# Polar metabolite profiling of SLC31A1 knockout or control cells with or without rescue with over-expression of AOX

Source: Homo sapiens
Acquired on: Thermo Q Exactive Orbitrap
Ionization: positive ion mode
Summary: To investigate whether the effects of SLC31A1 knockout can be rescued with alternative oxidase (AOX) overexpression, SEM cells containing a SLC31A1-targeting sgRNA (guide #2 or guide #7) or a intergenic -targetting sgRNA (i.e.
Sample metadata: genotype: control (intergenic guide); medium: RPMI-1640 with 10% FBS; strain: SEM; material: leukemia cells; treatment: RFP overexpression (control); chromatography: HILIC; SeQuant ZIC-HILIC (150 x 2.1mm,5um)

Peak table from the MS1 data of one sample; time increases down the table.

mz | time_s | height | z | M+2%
153.018 | 668 | 3.2e4 | - | -
223.024 | 668 | 3.1e4 | - | -
158.045 | 668 | 3.1e4 | - | -
395.080 | 668 | 2.7e4 | - | -
196.983 | 668 | 2.6e4 | - | -
381.102 | 670 | 8.2e4 | - | -
288.071 | 670 | 8.1e4 | - | -
449.103 | 670 | 7.0e4 | - | -
266.134 | 670 | 5.7e4 | - | -
495.110 | 670 | 3.2e4 | - | -
721.502 | 670 | 2.6e4 | - | -
330.029 | 672 | 7.1e4 | - | -
460.129 | 672 | 5.9e4 | - | -
506.112 | 672 | 3.5e4 | - | -
360.053 | 672 | 3.4e4 | - | -
410.090 | 672 | 3.2e4 | - | -
408.005 | 672 | 2.8e4 | - | -
426.006 | 673 | 2.5e5 | - | -
354.083 | 673 | 1.8e5 | - | -
160.076 | 673 | 9.5e4 | - | -
418.097 | 673 | 6.5e4 | - | -
412.108 | 673 | 6.5e4 | - | -
290.269 | 673 | 3.1e4 | - | -
505.118 | 673 | 2.9e4 | - | -
168.066 | 673 | 2.8e4 | - | -
201.135 | 673 | 2.5e4 | - | -
346.087 | 675 | 2.7e5 | - | -
310.076 | 675 | 7.7e4 | - | -
359.038 | 675 | 5.7e4 | - | -
496.111 | 675 | 3.1e4 | - | -
202.119 | 676 | 9.2e4 | - | -
175.144 | 676 | 6.9e4 | - | -
353.087 | 676 | 5.2e4 | - | -
465.085 | 676 | 3.5e4 | - | -
423.124 | 676 | 3.1e4 | - | -
384.112 | 678 | 3.1e4 | - | -
746.095 | 679 | 2.2e5 | 1 | -
645.128 | 679 | 8.2e4 | - | -
291.032 | 679 | 6.3e4 | - | -
706.508 | 679 | 4.7e4 | - | -
